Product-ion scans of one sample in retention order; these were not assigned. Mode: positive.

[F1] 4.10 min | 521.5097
(188.9872, 347)
(211.9418, 455)
(247.0790, 306)
(247.9296, 372)
(252.0060, 388)
(282.0783, 438)
(290.8969, 322)
(304.9951, 413)
(346.1815, 355)
(347.0067, 372)
(360.0394, 355)
(366.9638, 380)
(380.9094, 455)
(395.4669, 744)
(395.7357, 479)
(413.2097, 438)
(437.8440, 413)
(442.3771, 463)
(442.4858, 554)
(445.3675, 314)
(449.0416, 438)
(451.5135, 438)
(454.9287, 339)
(461.1145, 479)
(469.8767, 471)
(495.1707, 570)
(495.8344, 347)
(498.4924, 554)
(498.9867, 521)
(500.9557, 355)
(502.7504, 322)
(507.4966, 1000)
(509.5168, 455)
(510.0016, 463)
(512.5322, 405)
(516.4866, 331)

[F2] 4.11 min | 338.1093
(90.9705, 591)
(158.1009, 859)
(167.0036, 831)
(174.9492, 704)
(194.9806, 591)
(214.9039, 732)
(222.9896, 535)
(244.0573, 1000)
(257.2494, 704)
(268.8849, 324)
(278.0529, 662)
(280.8776, 732)
(309.3466, 268)
(309.9728, 479)
(329.2036, 732)
(331.2084, 817)

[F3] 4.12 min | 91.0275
(74.9717, 233)
(79.0173, 356)
(79.5260, 64)
(79.6146, 64)
(83.3848, 365)
(88.0243, 1000)
(88.1506, 55)

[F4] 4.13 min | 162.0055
(84.9605, 218)
(101.0349, 177)
(102.0585, 144)
(116.9653, 184)
(123.9395, 166)
(125.9817, 192)
(132.1602, 107)
(133.1631, 347)
(133.9672, 155)
(137.0386, 255)
(137.0558, 369)
(137.0890, 70)
(139.9268, 162)
(140.0609, 232)
(141.9682, 181)
(143.9966, 258)
(145.0377, 225)
(145.9513, 218)
(148.9177, 89)
(149.0646, 310)
(151.0671, 1000)
(160.0696, 391)
(162.0020, 173)

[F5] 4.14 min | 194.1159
(97.9911, 458)
(108.9882, 51)
(116.0020, 373)
(116.0427, 483)
(120.0860, 483)
(125.0641, 508)
(133.9696, 407)
(135.0450, 593)
(136.0738, 466)
(141.0011, 373)
(149.1070, 458)
(151.9336, 534)
(161.9231, 424)
(172.0482, 619)
(181.1267, 669)
(184.0896, 636)
(194.1166, 1000)

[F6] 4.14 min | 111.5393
(79.0679, 284)
(88.0226, 771)
(89.0038, 771)
(89.0207, 1000)
(97.0303, 892)
(99.8614, 189)
(99.8952, 230)
(100.0284, 973)
(109.0401, 946)

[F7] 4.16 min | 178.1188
(91.0539, 340)
(119.0526, 271)
(131.0018, 315)
(131.9979, 414)
(134.0108, 290)
(136.0644, 259)
(142.0344, 383)
(143.0526, 401)
(143.9980, 346)
(149.0534, 235)
(150.0136, 296)
(152.0707, 414)
(159.0006, 364)
(160.9632, 284)
(162.9922, 438)
(165.0646, 364)
(178.1221, 1000)

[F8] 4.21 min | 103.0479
(79.0179, 1000)
(81.0257, 662)
(84.9624, 688)
(88.0223, 818)
(89.0207, 831)
(91.0259, 766)
(97.0247, 961)
(99.0249, 857)
(100.0324, 831)

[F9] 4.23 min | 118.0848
(78.0580, 104)
(99.9667, 114)
(107.5156, 108)
(107.7198, 49)
(115.5037, 138)
(118.0859, 1000)

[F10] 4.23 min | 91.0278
(79.0172, 796)
(79.1719, 122)
(79.4463, 110)
(81.5167, 297)
(88.0220, 1000)
(88.5206, 337)
(89.0188, 453)

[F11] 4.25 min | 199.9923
(121.0660, 746)
(154.9944, 537)
(159.9660, 642)
(175.9840, 716)
(176.1660, 433)
(176.9796, 1000)
(177.9276, 746)
(181.1157, 478)
(181.1639, 642)
(182.9825, 716)
(199.9893, 463)

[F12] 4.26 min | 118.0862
(116.9609, 207)
(117.5076, 104)
(117.5399, 259)
(118.0862, 1000)

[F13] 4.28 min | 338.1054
(105.0318, 296)
(157.1624, 128)
(157.1998, 102)
(165.0671, 357)
(172.1392, 275)
(176.9769, 281)
(182.9502, 194)
(205.0330, 245)
(208.0212, 138)
(218.8853, 148)
(222.0109, 270)
(227.9473, 286)
(232.9476, 306)
(250.0594, 281)
(257.1121, 204)
(268.9466, 56)
(269.0542, 209)
(269.0803, 148)
(283.0471, 92)
(293.2102, 209)
(298.0705, 199)
(303.0885, 337)
(308.8921, 199)
(313.1974, 260)
(323.2039, 143)
(326.0334, 316)
(331.2118, 189)
(332.2147, 245)
(336.1886, 209)
(338.1046, 1000)

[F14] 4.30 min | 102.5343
(79.0173, 364)
(84.9366, 129)
(84.9600, 205)
(88.0232, 1000)
(88.0461, 151)
(90.9628, 129)
(91.0311, 117)
(97.0270, 262)
(97.0411, 141)
(100.0342, 245)

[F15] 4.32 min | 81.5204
(79.0178, 1000)

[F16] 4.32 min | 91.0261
(79.0194, 1000)
(88.0257, 473)

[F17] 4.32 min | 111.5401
(88.0243, 795)
(90.0289, 167)
(91.0275, 410)
(97.0258, 1000)
(98.9854, 397)
(99.0190, 385)
(100.0284, 410)
(110.0221, 494)

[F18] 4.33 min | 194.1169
(140.0327, 320)
(151.0138, 327)
(152.0366, 255)
(152.9793, 405)
(155.0639, 229)
(157.0356, 438)
(177.1122, 346)
(188.8974, 91)
(188.9711, 255)
(190.0028, 320)
(194.1186, 1000)

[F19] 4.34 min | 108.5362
(78.0054, 1000)
(87.0039, 618)
(91.0200, 755)
(96.0118, 686)
(98.0227, 490)

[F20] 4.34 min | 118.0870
(80.0428, 116)
(83.5720, 246)
(118.0873, 1000)

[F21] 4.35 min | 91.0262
(78.9087, 496)
(79.0204, 649)
(88.0212, 1000)
(88.8614, 102)

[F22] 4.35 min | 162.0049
(107.0545, 385)
(118.9713, 419)
(126.9744, 419)
(137.9867, 496)
(138.0568, 539)
(144.9900, 316)
(148.9713, 231)
(162.0068, 1000)

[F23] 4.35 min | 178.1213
(96.0995, 720)
(119.0450, 293)
(153.9694, 760)
(154.0631, 773)
(163.0078, 493)
(164.9781, 667)
(178.1248, 1000)

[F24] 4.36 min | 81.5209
(79.0179, 1000)
(79.5225, 731)

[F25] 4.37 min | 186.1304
(90.0948, 585)
(100.9350, 382)
(123.0735, 423)
(125.9872, 480)
(126.9899, 382)
(127.0907, 398)
(134.0246, 521)
(143.9933, 756)
(144.9969, 423)
(145.1047, 463)
(147.0990, 325)
(162.0015, 398)
(162.0192, 602)
(163.1165, 423)
(164.1134, 1000)
(164.9166, 317)
(165.8215, 203)
(169.9840, 423)
(175.1202, 398)
(176.0079, 98)
(177.0102, 374)
(179.9247, 268)
(179.9780, 333)
(180.0207, 431)
(181.0169, 431)

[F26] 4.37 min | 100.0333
(88.0229, 1000)
(90.5255, 568)

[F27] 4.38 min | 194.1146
(89.0563, 485)
(95.0461, 515)
(97.9949, 677)
(113.9345, 657)
(135.0388, 1000)
(151.0698, 576)
(154.0234, 788)
(154.8460, 566)
(167.0063, 505)
(167.9710, 303)
(168.9773, 465)
(171.0067, 576)
(175.0781, 626)

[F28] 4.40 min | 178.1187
(95.0848, 578)
(98.0068, 1000)
(101.9501, 594)
(108.8658, 94)
(119.0468, 828)
(151.0185, 735)
(167.0474, 891)

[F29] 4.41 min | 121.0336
(84.9601, 1000)
(92.0850, 576)
(97.0171, 793)
(97.0231, 641)
(97.0294, 739)
(98.9972, 859)
(102.0886, 630)

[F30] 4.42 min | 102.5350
(79.0173, 406)
(84.9580, 316)
(88.0218, 1000)
(90.0250, 349)
(97.0293, 792)
(98.1269, 61)

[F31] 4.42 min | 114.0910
(97.0801, 232)
(101.4709, 196)
(102.5068, 100)
(114.0932, 1000)

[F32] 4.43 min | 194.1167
(87.0418, 302)
(91.0539, 297)
(97.9949, 297)
(98.9853, 114)
(112.9964, 228)
(133.0644, 203)
(135.0668, 218)
(135.9670, 203)
(151.9457, 213)
(151.9776, 277)
(151.9947, 163)
(163.0383, 267)
(170.9547, 228)
(170.9755, 233)
(191.1331, 178)
(194.1140, 1000)

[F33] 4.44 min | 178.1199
(83.9266, 422)
(91.0539, 395)
(109.1002, 354)
(119.0469, 299)
(135.9601, 320)
(146.9808, 252)
(157.0205, 408)
(161.0086, 292)
(163.0202, 415)
(178.1194, 1000)

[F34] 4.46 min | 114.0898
(93.7095, 192)
(95.9687, 147)
(100.4621, 45)
(114.0919, 1000)

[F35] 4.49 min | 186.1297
(84.9623, 527)
(97.9949, 96)
(98.9872, 322)
(116.0019, 411)
(121.0288, 349)
(121.0988, 370)
(127.0975, 240)
(141.0954, 425)
(143.9926, 706)
(144.9969, 466)
(146.1529, 116)
(152.0045, 336)
(159.0070, 123)
(162.0042, 644)
(163.0100, 493)
(163.1132, 596)
(163.9351, 370)
(169.0548, 514)
(173.1135, 274)
(177.0167, 253)
(180.0112, 233)
(181.1265, 1000)
(181.9541, 356)
(186.1287, 144)

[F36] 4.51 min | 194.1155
(93.0700, 351)
(97.9910, 234)
(116.9954, 255)
(133.9740, 298)
(135.0392, 335)
(136.0482, 202)
(144.9754, 234)
(169.9840, 144)
(170.9885, 330)
(177.0168, 314)
(177.1067, 218)
(180.1167, 207)
(183.0957, 415)
(190.9958, 170)
(194.1150, 1000)

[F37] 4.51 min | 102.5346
(79.0162, 247)
(86.0211, 80)
(88.0235, 1000)
(97.0292, 215)
(100.0342, 218)

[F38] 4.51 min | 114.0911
(88.0238, 107)
(114.0915, 1000)

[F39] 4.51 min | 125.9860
(84.9572, 488)
(93.0221, 610)
(102.9642, 1000)
(111.9992, 366)
(115.0214, 398)
(120.9764, 496)
(120.9983, 528)

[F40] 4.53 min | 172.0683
(84.9605, 470)
(88.0163, 626)
(90.9819, 626)
(97.9713, 361)
(101.0528, 626)
(114.0873, 590)
(119.0166, 868)
(119.0426, 904)
(125.1240, 84)
(128.0426, 952)
(132.0024, 530)
(133.0024, 446)
(135.1153, 687)
(137.0503, 566)
(149.9382, 590)
(150.0063, 832)
(152.0732, 566)
(158.0533, 1000)
(169.0548, 711)

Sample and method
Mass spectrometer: maXis
Run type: blank
Method: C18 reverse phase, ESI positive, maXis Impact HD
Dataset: Forensic study, swabs of hands and objects, 80 volunteers.
MassIVE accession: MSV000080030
